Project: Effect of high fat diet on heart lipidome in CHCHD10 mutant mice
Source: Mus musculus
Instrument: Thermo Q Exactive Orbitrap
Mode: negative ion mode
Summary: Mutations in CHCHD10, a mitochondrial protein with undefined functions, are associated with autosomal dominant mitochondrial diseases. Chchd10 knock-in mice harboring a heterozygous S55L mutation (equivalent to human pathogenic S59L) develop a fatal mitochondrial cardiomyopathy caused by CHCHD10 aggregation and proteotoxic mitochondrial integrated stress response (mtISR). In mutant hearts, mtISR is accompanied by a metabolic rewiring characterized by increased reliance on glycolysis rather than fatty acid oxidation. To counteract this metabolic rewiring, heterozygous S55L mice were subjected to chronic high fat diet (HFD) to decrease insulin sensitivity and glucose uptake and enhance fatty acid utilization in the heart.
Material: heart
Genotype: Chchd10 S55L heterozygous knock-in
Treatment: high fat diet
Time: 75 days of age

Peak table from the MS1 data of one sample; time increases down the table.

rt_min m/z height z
18.18 1295.8200 1.2e5 1
18.18 1507.0941 1.0e5 -
18.20 866.5933 5.3e5 1
18.20 906.6230 2.0e5 1
18.20 801.5641 2.0e5 -
18.20 914.5388 2.0e5 -
18.20 699.4976 1.6e5 -
18.20 862.5238 1.4e5 -
18.22 862.5979 5.1e5 -
18.22 769.5353 4.0e5 -
18.22 1572.1217 3.6e5 1
18.22 770.5303 3.4e5 1
18.22 908.5183 1.3e5 -
18.24 1498.0647 5.2e5 1
18.24 862.5584 4.5e5 -
18.24 934.6477 2.9e5 1
18.24 1280.8292 2.3e5 -
18.24 833.5700 7.6e4 -
18.26 1598.1353 2.6e5 -
18.26 1237.7782 2.1e5 1
18.26 901.5820 1.4e5 -
18.28 1479.1283 4.7e5 1
18.28 719.5399 4.3e5 1
18.28 675.4976 3.7e5 1
18.28 591.5227 3.3e5 -
18.28 1453.1095 3.1e5 -
18.29 842.5946 5.8e5 -
18.29 201.1467 4.5e5 -
18.29 792.5878 3.4e5 -
18.29 1279.8259 3.3e5 -
18.29 805.1702 2.2e5 -
18.29 934.5346 1.9e5 -
18.29 776.5240 1.7e5 -
18.31 1335.1145 2.5e5 1
18.31 1305.0828 2.1e5 -
18.31 201.3976 2.0e5 -
18.33 765.5690 5.6e5 1
18.33 1532.1055 4.5e5 1
18.33 1592.1720 3.4e5 -
18.33 1253.8088 3.2e5 1
18.33 803.9667 1.8e5 -
18.33 207.2573 1.7e5 -
18.33 940.5549 1.3e5 -
18.33 863.5240 1.2e5 -
18.33 573.5260 1.1e5 -
18.35 692.0009 4.1e5 -
18.35 804.6770 3.4e5 -
18.35 824.5812 1.9e5 -
18.35 528.5260 9.6e4 -
18.37 1385.1309 2.9e5 1
18.37 856.2434 2.4e5 -
18.39 568.4936 5.6e5 1
18.39 213.9015 4.5e5 -
18.39 853.9260 4.4e5 1
18.39 1565.9612 3.2e5 -
18.39 897.5970 3.2e5 -
18.39 985.5554 2.1e5 -
18.39 213.7762 1.6e5 -
18.41 938.5533 3.0e5 1
18.41 906.5608 2.8e5 -
18.41 1584.1316 2.5e5 -
18.43 948.5947 3.4e5 1
18.45 864.6123 5.9e5 1
18.45 754.5398 3.5e5 1
18.47 1247.7998 2.6e5 -
18.47 205.4101 2.5e5 -
18.49 591.5226 3.2e5 -
18.49 1148.7191 2.9e5 -
18.50 827.6287 5.2e5 1
18.50 1558.0866 4.3e5 1
18.50 1521.1402 4.2e5 1
18.50 902.5914 3.1e5 -
18.50 741.5858 2.7e5 -
18.52 789.9722 4.7e5 -
18.52 977.6248 4.5e5 1
18.52 920.4965 4.3e5 1
18.52 890.4657 3.3e5 -
18.52 1541.0773 3.1e5 1
18.52 977.4725 3.1e5 -
18.54 874.5027 4.6e5 -
18.54 1516.0758 4.5e5 1
18.54 1581.0875 4.4e5 -
18.54 904.5951 4.4e5 -
18.54 1547.1539 3.9e5 1
18.54 888.5134 3.6e5 -
18.54 1524.1009 2.0e5 -
18.56 834.5308 2.6e5 -
18.60 202.5513 2.2e5 -
18.62 1591.1728 5.4e5 -
18.62 1511.1251 3.0e5 -
18.66 832.2279 3.8e5 -
18.66 829.9425 3.7e5 -
18.68 831.4664 3.4e5 -
18.68 1590.1676 3.4e5 -
18.68 207.7758 3.0e5 -
18.70 874.5819 5.6e5 1
18.70 849.5919 4.5e5 -
18.70 882.5612 4.5e5 -
18.70 1035.5741 2.1e5 -
18.70 854.6431 1.3e5 -
18.70 208.1520 1.2e5 -
18.71 901.5875 2.3e5 -
18.73 1265.9827 4.1e5 -
18.73 824.5670 2.6e5 -
18.75 892.6117 5.1e5 1
18.75 960.5528 4.5e5 -
18.75 1454.8717 2.9e5 1
18.75 701.5321 2.8e5 -
18.75 763.5486 2.5e5 -
18.75 1564.1426 1.9e5 -
18.77 795.5761 2.7e5 -
18.77 1540.0718 2.1e5 -
18.77 920.6009 2.1e5 -
18.77 752.5437 2.1e5 -
18.77 687.5431 2.0e5 -
18.77 1499.0671 1.8e5 -
18.79 1465.9692 5.2e5 -
18.79 1277.8128 4.5e5 1
18.79 868.6057 3.0e5 1
18.79 863.5684 2.2e5 -
18.79 966.5681 2.1e5 -
18.79 841.5769 1.8e5 -
18.79 709.5504 1.8e5 -
18.79 1366.9765 1.3e5 -
18.79 714.5045 1.2e5 -
18.79 249.9780 6.3e4 -
18.81 887.5636 2.5e5 -
18.81 1466.0581 1.9e5 1
18.81 1165.9889 1.7e5 -
18.81 811.5299 1.4e5 -
18.83 853.6470 3.8e5 -
18.83 842.5294 2.0e5 -
18.85 780.5538 3.3e5 -
18.85 784.5119 2.9e5 -
18.85 754.5425 2.7e5 1
18.85 592.5283 2.6e5 -
18.85 885.5505 2.2e5 -
18.85 1492.0732 2.1e5 -
18.85 1183.7232 2.1e5 -
18.85 786.5276 1.5e5 -
18.87 1542.0896 4.8e5 1
18.87 297.1527 1.7e5 -
18.87 959.5270 1.6e5 -
18.89 850.5017 5.5e5 1
18.89 864.5152 3.2e5 1
18.89 1238.8082 3.0e5 -
18.89 953.4745 1.9e5 -
18.89 866.4680 1.5e5 -
18.91 1556.0626 5.5e5 1
18.92 896.4975 5.0e5 1
18.92 1526.1161 3.1e5 -
18.92 283.2639 1.8e5 -
18.92 215.4679 8.6e4 -
18.92 215.4637 7.1e4 -
18.92 220.1548 6.7e4 -
18.94 765.9948 5.5e5 1
18.94 1512.0932 4.6e5 -
18.94 870.5768 4.1e5 -
18.94 821.5904 3.2e5 -
18.94 303.2328 2.3e5 -
18.94 216.2168 2.2e5 -
18.94 216.2115 1.2e5 -
18.96 866.6250 3.9e5 1
18.96 768.1095 2.8e5 -
18.96 872.5763 1.9e5 -
18.96 726.5426 1.7e5 -
18.98 953.6219 2.8e5 -
18.98 830.5476 2.0e5 -
19.00 948.5941 5.7e5 1
19.00 796.5852 3.9e5 -
19.00 762.5446 3.8e5 1
19.00 1563.1089 3.5e5 -
19.00 1366.9772 2.4e5 -
19.00 822.5667 1.5e5 -
19.02 772.5937 5.2e5 1
19.02 860.5452 4.0e5 1
19.02 897.5959 3.9e5 -
19.02 1540.1311 2.4e5 1
19.02 871.5796 2.3e5 -
19.02 740.5260 1.6e5 -
19.04 846.5772 5.6e5 -
19.04 729.5885 1.3e5 -
19.04 214.1547 1.1e5 -
19.06 821.6392 2.1e5 -
19.06 1266.9830 1.2e5 -
19.06 849.5844 1.1e5 -
19.06 695.9945 9.6e4 -
19.08 858.5264 2.0e5 -
19.10 1584.9373 3.2e5 1
19.10 922.5815 1.3e5 -
19.10 828.5751 1.2e5 -
19.12 756.5534 3.5e5 1
19.12 1532.0679 2.1e5 -
19.12 820.5606 2.0e5 -
19.14 840.5136 3.4e5 -
19.14 873.6719 3.1e5 -
19.14 1516.1343 2.1e5 -
19.14 279.2326 1.7e5 -
19.15 826.4990 4.8e5 1
19.15 872.4975 4.2e5 1
